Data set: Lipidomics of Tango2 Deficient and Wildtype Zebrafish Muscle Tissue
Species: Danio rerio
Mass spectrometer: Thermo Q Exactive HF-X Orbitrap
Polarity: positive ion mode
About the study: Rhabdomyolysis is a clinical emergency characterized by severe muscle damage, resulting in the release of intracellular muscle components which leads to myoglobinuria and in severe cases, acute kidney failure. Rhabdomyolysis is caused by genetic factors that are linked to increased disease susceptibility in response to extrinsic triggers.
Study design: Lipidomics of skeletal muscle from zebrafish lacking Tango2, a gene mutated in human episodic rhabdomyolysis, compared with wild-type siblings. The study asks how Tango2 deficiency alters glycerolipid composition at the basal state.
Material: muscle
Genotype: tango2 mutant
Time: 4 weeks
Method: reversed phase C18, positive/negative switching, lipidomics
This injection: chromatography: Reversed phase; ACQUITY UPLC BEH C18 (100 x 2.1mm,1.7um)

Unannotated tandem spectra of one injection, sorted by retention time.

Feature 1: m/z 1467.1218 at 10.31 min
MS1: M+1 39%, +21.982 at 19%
strong (>30%): 184.0736
medium (5-30%): 185.0771

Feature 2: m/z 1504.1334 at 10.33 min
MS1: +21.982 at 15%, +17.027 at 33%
strong (>30%): 184.0736
weak (<5%): 125.0002

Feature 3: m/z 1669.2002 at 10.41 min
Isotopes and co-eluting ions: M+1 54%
strong (>30%): 184.0736
medium (5-30%): 185.0772
weak (<5%): 125.0002 834.6004 835.6044

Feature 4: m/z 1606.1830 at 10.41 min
strong (>30%): 184.0737
weak (<5%): 125.0003 772.5860 834.6019

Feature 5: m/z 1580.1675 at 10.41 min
strong (>30%): 184.0736
weak (<5%): 125.0000 746.5717 834.6016

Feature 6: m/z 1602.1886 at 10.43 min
strong (>30%): 184.0736
weak (<5%): 125.0003

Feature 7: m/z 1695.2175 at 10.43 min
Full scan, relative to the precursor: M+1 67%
strong (>30%): 184.0736
medium (5-30%): 185.0772
weak (<5%): 125.0001

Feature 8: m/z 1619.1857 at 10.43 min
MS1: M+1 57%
strong (>30%): 184.0736
medium (5-30%): 185.0771
weak (<5%): 125.0001

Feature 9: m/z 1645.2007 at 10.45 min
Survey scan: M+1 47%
strong (>30%): 184.0737
medium (5-30%): 185.0772
weak (<5%): 125.0002

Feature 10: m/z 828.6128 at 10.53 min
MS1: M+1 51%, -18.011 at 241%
strong (>30%): 184.0736
medium (5-30%): 86.0970

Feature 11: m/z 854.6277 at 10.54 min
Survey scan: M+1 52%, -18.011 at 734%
strong (>30%): 184.0736
medium (5-30%): 86.0970

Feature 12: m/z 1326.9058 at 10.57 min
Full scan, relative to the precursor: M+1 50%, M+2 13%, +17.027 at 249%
strong (>30%): 439.2037 495.2664 496.2700 551.3292 552.3327 607.3924
medium (5-30%): 215.8570 383.1407 440.2067 608.3959 663.4573 664.4557
weak (<5%): 215.8367 215.8780 301.6854

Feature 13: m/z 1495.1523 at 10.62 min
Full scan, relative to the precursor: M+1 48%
strong (>30%): 184.0734
medium (5-30%): 185.0769
weak (<5%): 125.0000

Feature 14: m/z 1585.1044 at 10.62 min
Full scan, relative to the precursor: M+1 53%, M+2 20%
strong (>30%): 184.0735 651.5352 652.5386
medium (5-30%): 341.3056
weak (<5%): 109.1016 117.0706 119.0861 131.0859 145.1017 185.0772 301.6286 354.2797

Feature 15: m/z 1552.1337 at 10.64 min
strong (>30%): 184.0736
medium (5-30%): 760.5867
weak (<5%): 125.0001

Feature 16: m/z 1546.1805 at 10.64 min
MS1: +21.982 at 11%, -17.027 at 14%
strong (>30%): 184.0736
weak (<5%): 125.0001 760.5859 786.6027

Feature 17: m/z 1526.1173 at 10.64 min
strong (>30%): 184.0737
medium (5-30%): 734.5707

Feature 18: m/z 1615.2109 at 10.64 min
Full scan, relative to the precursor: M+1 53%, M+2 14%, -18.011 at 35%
strong (>30%): 184.0736
medium (5-30%): 185.0771
weak (<5%): 125.0001

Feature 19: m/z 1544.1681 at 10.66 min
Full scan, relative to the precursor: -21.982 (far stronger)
strong (>30%): 184.0736
weak (<5%): 125.0001 734.5715 810.6021

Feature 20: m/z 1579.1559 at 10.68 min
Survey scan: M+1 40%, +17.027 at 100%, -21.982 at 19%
strong (>30%): 184.0736
medium (5-30%): 185.0770
weak (<5%): 125.0003 786.6016

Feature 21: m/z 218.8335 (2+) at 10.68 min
strong (>30%): 60.9336 83.6934 110.9899 166.1987 235.1929

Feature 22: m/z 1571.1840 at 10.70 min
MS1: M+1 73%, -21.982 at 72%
strong (>30%): 184.0736
medium (5-30%): 185.0772
weak (<5%): 125.0002

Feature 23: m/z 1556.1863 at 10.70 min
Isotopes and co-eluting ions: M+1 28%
strong (>30%): 184.0735
medium (5-30%): 185.0770
weak (<5%): 125.0001 186.0780

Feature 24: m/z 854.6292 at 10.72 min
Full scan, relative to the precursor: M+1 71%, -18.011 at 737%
strong (>30%): 184.0736
medium (5-30%): 86.0970

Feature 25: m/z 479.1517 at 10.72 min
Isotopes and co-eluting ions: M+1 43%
strong (>30%): 97.0111
medium (5-30%): 479.1520
weak (<5%): 86.0970

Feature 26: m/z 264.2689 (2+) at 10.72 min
strong (>30%): 264.2687
weak (<5%): 67.0548 82.0658 96.0814 217.9420

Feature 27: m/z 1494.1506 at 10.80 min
strong (>30%): 184.0736
weak (<5%): 734.5676 760.5852

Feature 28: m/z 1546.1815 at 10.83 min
strong (>30%): 184.0737
weak (<5%): 125.0002 760.5869 786.6033

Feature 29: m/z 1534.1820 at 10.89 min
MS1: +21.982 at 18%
strong (>30%): 184.0736
weak (<5%): 748.5858 786.6034

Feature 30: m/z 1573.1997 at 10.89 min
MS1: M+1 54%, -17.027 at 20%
strong (>30%): 184.0736
medium (5-30%): 185.0770
weak (<5%): 125.0000 786.6021 787.6078

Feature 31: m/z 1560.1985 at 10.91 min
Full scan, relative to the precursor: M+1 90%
strong (>30%): 184.0737
weak (<5%): 774.6007 786.6005

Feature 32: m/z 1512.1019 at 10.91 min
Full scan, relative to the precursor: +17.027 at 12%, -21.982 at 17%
strong (>30%): 184.0736 341.3053 603.5355 627.5359
medium (5-30%): 109.1016 265.2524 577.5195 653.5519
weak (<5%): 119.0858 121.1014 123.1172 135.1167 185.0773 203.1801 267.2687 308.2960 330.2788 339.2885

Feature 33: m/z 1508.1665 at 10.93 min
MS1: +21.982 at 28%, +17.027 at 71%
strong (>30%): 184.0736

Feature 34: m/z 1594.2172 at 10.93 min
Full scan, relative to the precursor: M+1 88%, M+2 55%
strong (>30%): 184.0736
weak (<5%): 125.0002 820.6227

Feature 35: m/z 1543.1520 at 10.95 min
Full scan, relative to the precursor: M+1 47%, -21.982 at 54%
strong (>30%): 184.0737
medium (5-30%): 185.0771
weak (<5%): 125.0004 774.6026 775.6092

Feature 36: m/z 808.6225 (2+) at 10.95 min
strong (>30%): 184.0736
medium (5-30%): 86.0971

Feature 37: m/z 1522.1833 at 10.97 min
strong (>30%): 184.0737
medium (5-30%): 774.6033
weak (<5%): 748.5859

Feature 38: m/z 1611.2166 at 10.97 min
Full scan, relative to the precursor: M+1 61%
strong (>30%): 184.0737
medium (5-30%): 185.0771
weak (<5%): 125.0003

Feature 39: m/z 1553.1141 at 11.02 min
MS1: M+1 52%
strong (>30%): 184.0737 385.2742 386.2776 392.2932
medium (5-30%): 107.0859 117.0702 119.0859 131.0859 185.0775 294.3160 307.3002 393.2960
weak (<5%): 109.1016 121.1015 133.1017 135.1169 145.1012 635.5394

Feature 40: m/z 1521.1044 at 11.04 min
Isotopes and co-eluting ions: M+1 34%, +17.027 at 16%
strong (>30%): 184.0736 385.2741 603.5356 604.5389
medium (5-30%): 185.0772 386.2773 392.2926
weak (<5%): 109.1017 125.0000 294.3158 393.2965

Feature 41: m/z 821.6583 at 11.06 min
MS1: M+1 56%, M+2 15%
strong (>30%): 184.0736
medium (5-30%): 86.0971
weak (<5%): 185.0775

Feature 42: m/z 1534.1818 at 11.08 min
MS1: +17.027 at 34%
strong (>30%): 184.0736
weak (<5%): 760.5866 774.6013

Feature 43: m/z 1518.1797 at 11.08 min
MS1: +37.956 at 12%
strong (>30%): 184.0736
weak (<5%): 125.0001 774.6019

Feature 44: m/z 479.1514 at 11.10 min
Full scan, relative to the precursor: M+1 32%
strong (>30%): 97.0112
medium (5-30%): 479.1519

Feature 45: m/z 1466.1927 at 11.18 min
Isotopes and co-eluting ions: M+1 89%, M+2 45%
strong (>30%): 184.0737
weak (<5%): 720.5913 746.6063

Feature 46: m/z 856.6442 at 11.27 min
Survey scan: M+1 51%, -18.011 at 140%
strong (>30%): 184.0737
medium (5-30%): 86.0971

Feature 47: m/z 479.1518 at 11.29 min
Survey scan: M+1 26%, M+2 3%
strong (>30%): 97.0112
medium (5-30%): 479.1521

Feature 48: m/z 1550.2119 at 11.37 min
strong (>30%): 184.0737
weak (<5%): 125.0002 762.6016 788.6157

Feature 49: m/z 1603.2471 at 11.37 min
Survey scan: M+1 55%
strong (>30%): 184.0737
medium (5-30%): 185.0771
weak (<5%): 125.0001

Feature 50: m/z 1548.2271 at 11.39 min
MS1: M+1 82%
strong (>30%): 184.0736
weak (<5%): 760.6127 788.6165

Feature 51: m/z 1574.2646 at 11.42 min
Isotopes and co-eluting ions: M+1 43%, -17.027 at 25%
strong (>30%): 184.0737
weak (<5%): 125.0002 185.0773

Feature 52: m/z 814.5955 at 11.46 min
strong (>30%): 184.0735
medium (5-30%): 86.0970
weak (<5%): 333.2791 389.3054 673.5781

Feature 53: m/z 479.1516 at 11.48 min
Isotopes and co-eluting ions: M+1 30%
strong (>30%): 97.0112
medium (5-30%): 479.1521

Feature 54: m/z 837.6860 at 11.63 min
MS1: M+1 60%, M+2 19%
strong (>30%): 184.0736
medium (5-30%): 86.0970

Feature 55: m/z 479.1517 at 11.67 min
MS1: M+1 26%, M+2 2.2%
strong (>30%): 97.0112
medium (5-30%): 479.1523

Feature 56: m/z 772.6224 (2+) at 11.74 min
strong (>30%): 184.0736
medium (5-30%): 86.0972

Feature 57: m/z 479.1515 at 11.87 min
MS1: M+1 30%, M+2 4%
strong (>30%): 97.0112
medium (5-30%): 479.1516

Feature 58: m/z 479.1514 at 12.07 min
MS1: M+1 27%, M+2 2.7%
strong (>30%): 97.0112
medium (5-30%): 479.1516

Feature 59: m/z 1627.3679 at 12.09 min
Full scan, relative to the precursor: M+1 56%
strong (>30%): 184.0737
medium (5-30%): 185.0773
weak (<5%): 125.0001

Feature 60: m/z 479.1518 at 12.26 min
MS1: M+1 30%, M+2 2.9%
strong (>30%): 97.0112
medium (5-30%): 479.1511

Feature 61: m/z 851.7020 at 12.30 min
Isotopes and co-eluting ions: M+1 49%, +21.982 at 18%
strong (>30%): 184.0736
medium (5-30%): 86.0970 851.6913
weak (<5%): 216.1074

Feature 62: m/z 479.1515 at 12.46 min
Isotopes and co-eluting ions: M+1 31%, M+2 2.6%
strong (>30%): 97.0112
medium (5-30%): 479.1519

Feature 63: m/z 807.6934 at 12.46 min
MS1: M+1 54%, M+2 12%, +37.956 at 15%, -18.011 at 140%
strong (>30%): 86.0971 184.0736 624.6276 748.6194
medium (5-30%): 185.0771 215.0328 215.0562 594.6171 600.6096 807.6886
weak (<5%): 125.0002 264.2686 278.2848 279.2874 378.3731 618.6195

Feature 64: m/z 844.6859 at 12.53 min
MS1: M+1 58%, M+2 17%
strong (>30%): 184.0736
medium (5-30%): 86.0970
weak (<5%): 215.0872

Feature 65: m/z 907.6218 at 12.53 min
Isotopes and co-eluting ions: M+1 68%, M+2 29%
strong (>30%): 184.0737
medium (5-30%): 73.0475 86.0973 185.0771 299.0619 359.0298
weak (<5%): 69.0707 91.0584 95.0865 239.0957 300.0658 355.0697 360.0321 702.8173

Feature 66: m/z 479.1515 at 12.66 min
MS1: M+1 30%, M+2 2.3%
strong (>30%): 97.0112
medium (5-30%): 479.1525

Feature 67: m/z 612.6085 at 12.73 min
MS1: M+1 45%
strong (>30%): 264.2690
medium (5-30%): 612.6089

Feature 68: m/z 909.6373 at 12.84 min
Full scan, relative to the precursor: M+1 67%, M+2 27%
strong (>30%): 184.0739 215.1277 215.1490 215.1728
medium (5-30%): 68.9914 215.0995 215.2012 216.2139 254.8077 499.5966 702.7801

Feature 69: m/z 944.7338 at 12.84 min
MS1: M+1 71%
strong (>30%): 74.0607
weak (<5%): 301.6827

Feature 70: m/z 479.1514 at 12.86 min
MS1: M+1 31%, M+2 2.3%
strong (>30%): 97.0112
medium (5-30%): 479.1521

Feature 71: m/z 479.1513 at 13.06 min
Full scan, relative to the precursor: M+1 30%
strong (>30%): 97.0112
medium (5-30%): 479.1513

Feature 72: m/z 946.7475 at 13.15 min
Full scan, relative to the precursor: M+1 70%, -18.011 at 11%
strong (>30%): 74.0608
weak (<5%): 74.0970 100.1124 184.0733

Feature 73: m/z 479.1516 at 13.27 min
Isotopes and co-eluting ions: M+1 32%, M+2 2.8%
strong (>30%): 97.0112
medium (5-30%): 479.1522

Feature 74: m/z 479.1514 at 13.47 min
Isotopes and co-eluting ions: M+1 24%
strong (>30%): 97.0112
medium (5-30%): 479.1526
